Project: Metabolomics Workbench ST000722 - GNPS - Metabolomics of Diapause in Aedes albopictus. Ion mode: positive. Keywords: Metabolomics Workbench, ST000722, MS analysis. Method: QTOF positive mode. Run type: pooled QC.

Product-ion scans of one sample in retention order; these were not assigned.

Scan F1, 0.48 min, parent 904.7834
904.7816, Intensität 999 | 806.8020, Intensität 461 | 708.8405, Intensität 193 | 626.8207, Intensität 273 | 610.8514, Intensität 702 | 528.8467, Intensität 362 | 512.8762, Intensität 433 | 414.9020, Intensität 377 | 332.8930, Intensität 464 | 234.9174, Intensität 195

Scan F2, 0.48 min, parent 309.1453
309.1425, Intensität 999 | 234.9137, Intensität 56 | 210.8733, Intensität 201 | 136.9398, Intensität 237 | 112.8956, Intensität 806

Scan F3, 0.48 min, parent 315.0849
315.0848, Intensität 999 | 297.2441, Intensität 32 | 280.2142, Intensität 9 | 255.1821, Intensität 13 | 233.0329, Intensität 48 | 180.1009, Intensität 10 | 176.8718, Intensität 17 | 147.0758, Intensität 24 | 136.9417, Intensität 15 | 94.9278, Intensität 15

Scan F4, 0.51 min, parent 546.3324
546.3306, Intensität 999 | 268.1446, Intensität 41 | 104.1074, Intensität 956

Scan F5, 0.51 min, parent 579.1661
579.1669, Intensität 164 | 481.1876, Intensität 999

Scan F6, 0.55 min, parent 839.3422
839.3372, Intensität 130 | 453.1652, Intensität 999 | 425.1346, Intensität 430

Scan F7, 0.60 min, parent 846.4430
846.4384, Intensität 200 | 432.2368, Intensität 472 | 415.2102, Intensität 999 | 281.1386, Intensität 90 | 119.0862, Intensität 114

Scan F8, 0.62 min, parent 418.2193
418.2205, Intensität 999 | 401.2545, Intensität 27 | 401.2173, Intensität 23 | 383.2396, Intensität 31 | 298.1270, Intensität 21 | 282.1393, Intensität 21 | 136.0817, Intensität 31 | 121.0926, Intensität 74 | 120.0888, Intensität 320 | 119.0853, Intensität 316

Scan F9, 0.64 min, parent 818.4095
818.4103, Intensität 385 | 432.2364, Intensität 611 | 415.2105, Intensität 999 | 404.2065, Intensität 203 | 387.1814, Intensität 315 | 281.1378, Intensität 44 | 119.0851, Intensität 85

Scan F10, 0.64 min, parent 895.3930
895.3892, Intensität 440 | 481.1872, Intensität 999 | 453.1657, Intensität 999

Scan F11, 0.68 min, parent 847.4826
433.2421, Intensität 516 | 432.2374, Intensität 512 | 416.2155, Intensität 997 | 415.2113, Intensität 999 | 282.1421, Intensität 41 | 281.1389, Intensität 89 | 135.0805, Intensität 44 | 120.0891, Intensität 43 | 119.0860, Intensität 147

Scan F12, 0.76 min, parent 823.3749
823.3773, Intensität 538 | 453.1651, Intensität 44 | 437.1931, Intensität 999 | 409.1714, Intensität 146

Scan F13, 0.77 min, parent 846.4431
846.4396, Intensität 142 | 432.2370, Intensität 300 | 415.2104, Intensität 999 | 281.1386, Intensität 78 | 119.0861, Intensität 95

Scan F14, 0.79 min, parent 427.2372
427.2366, Intensität 999 | 410.3165, Intensität 18 | 355.8824, Intensität 17 | 336.0940, Intensität 26 | 239.0799, Intensität 8 | 212.0643, Intensität 10 | 89.0614, Intensität 10 | 59.0624, Intensität 197

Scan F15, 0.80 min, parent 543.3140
526.4125, Intensität 406 | 526.1797, Intensität 191 | 487.0987, Intensität 581 | 470.1091, Intensität 373 | 463.2968, Intensität 202 | 437.1921, Intensität 382 | 328.2056, Intensität 418 | 327.2016, Intensität 209 | 129.1024, Intensität 999 | 128.0795, Intensität 176

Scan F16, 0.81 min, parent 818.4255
818.4203, Intensität 424 | 801.3875, Intensität 44 | 432.2390, Intensität 157 | 415.2099, Intensität 471 | 404.2180, Intensität 311 | 387.1921, Intensität 999 | 331.1301, Intensität 107

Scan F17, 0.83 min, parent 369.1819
369.1814, Intensität 669 | 313.1185, Intensität 999 | 257.0573, Intensität 119 | 175.0152, Intensität 53 | 83.0511, Intensität 89

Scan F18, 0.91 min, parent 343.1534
326.2699, Intensität 61 | 302.1417, Intensität 69 | 163.0751, Intensität 999 | 105.0346, Intensität 247

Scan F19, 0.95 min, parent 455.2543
455.2534, Intensität 999 | 59.0625, Intensität 214

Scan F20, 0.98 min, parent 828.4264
828.4325, Intensität 999 | 721.4444, Intensität 81 | 444.1177, Intensität 63 | 437.1877, Intensität 105 | 432.2379, Intensität 524 | 415.2099, Intensität 736 | 414.2266, Intensität 843 | 397.1992, Intensität 908 | 263.1284, Intensität 187 | 119.0858, Intensität 158

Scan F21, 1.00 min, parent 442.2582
442.2611, Intensität 999 | 407.2543, Intensität 31 | 397.2245, Intensität 30 | 397.1949, Intensität 139 | 382.1714, Intensität 30 | 295.2248, Intensität 35 | 263.1275, Intensität 237 | 133.0677, Intensität 47 | 119.0842, Intensität 92 | 100.1131, Intensität 55

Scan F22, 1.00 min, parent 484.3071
484.3058, Intensität 999 | 467.3684, Intensität 65 | 467.3362, Intensität 18 | 397.2021, Intensität 17 | 327.2046, Intensität 60 | 177.1131, Intensität 23 | 133.0616, Intensität 20 | 100.1108, Intensität 23 | 88.1130, Intensität 365 | 88.0786, Intensität 35

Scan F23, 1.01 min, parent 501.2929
501.2896, Intensität 999 | 441.1123, Intensität 18 | 415.2110, Intensität 107 | 360.2621, Intensität 301 | 359.2614, Intensität 36 | 297.1313, Intensität 41 | 135.0791, Intensität 22 | 119.0869, Intensität 65 | 67.0617, Intensität 15 | 59.0630, Intensität 54

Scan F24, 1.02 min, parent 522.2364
505.2212, Intensität 549 | 449.1470, Intensität 999 | 393.0861, Intensität 397 | 385.1685, Intensität 59 | 337.0228, Intensität 101 | 265.1051, Intensität 65 | 260.9913, Intensität 41 | 105.0707, Intensität 76

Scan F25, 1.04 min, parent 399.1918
343.1277, Intensität 999 | 317.1136, Intensität 293 | 287.0653, Intensität 228 | 265.1357, Intensität 103 | 235.1490, Intensität 121 | 227.0458, Intensität 129 | 157.0957, Intensität 53 | 135.0848, Intensität 57 | 133.0634, Intensität 61 | 119.0867, Intensität 490

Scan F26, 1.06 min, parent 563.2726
563.2729, Intensität 999 | 483.4231, Intensität 31 | 466.4068, Intensität 14 | 466.3751, Intensität 37 | 459.1669, Intensität 16 | 337.2070, Intensität 82 | 285.1863, Intensität 18 | 268.1658, Intensität 15 | 267.1706, Intensität 25 | 59.0632, Intensität 60

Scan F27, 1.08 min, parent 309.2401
309.2390, Intensität 999 | 291.1118, Intensität 68 | 277.2065, Intensität 200 | 253.1487, Intensität 128 | 249.1735, Intensität 364 | 249.1606, Intensität 61 | 175.1143, Intensität 106 | 173.1253, Intensität 53 | 157.1085, Intensität 50 | 147.1180, Intensität 122

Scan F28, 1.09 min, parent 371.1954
371.1975, Intensität 999 | 354.1931, Intensität 132 | 315.1409, Intensität 262 | 268.2635, Intensität 537 | 221.1545, Intensität 106 | 185.1287, Intensität 199 | 175.0113, Intensität 114 | 159.1203, Intensität 78 | 157.0986, Intensität 154 | 59.0631, Intensität 703

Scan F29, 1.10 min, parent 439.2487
424.2741, Intensität 230 | 421.2268, Intensität 658 | 365.1838, Intensität 405 | 321.1868, Intensität 80 | 305.1282, Intensität 156 | 263.1282, Intensität 145 | 261.1107, Intensität 675 | 213.0689, Intensität 98 | 133.0652, Intensität 155 | 119.0853, Intensität 999

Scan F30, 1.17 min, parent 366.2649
366.2650, Intensität 256 | 265.1467, Intensität 111 | 88.1134, Intensität 999
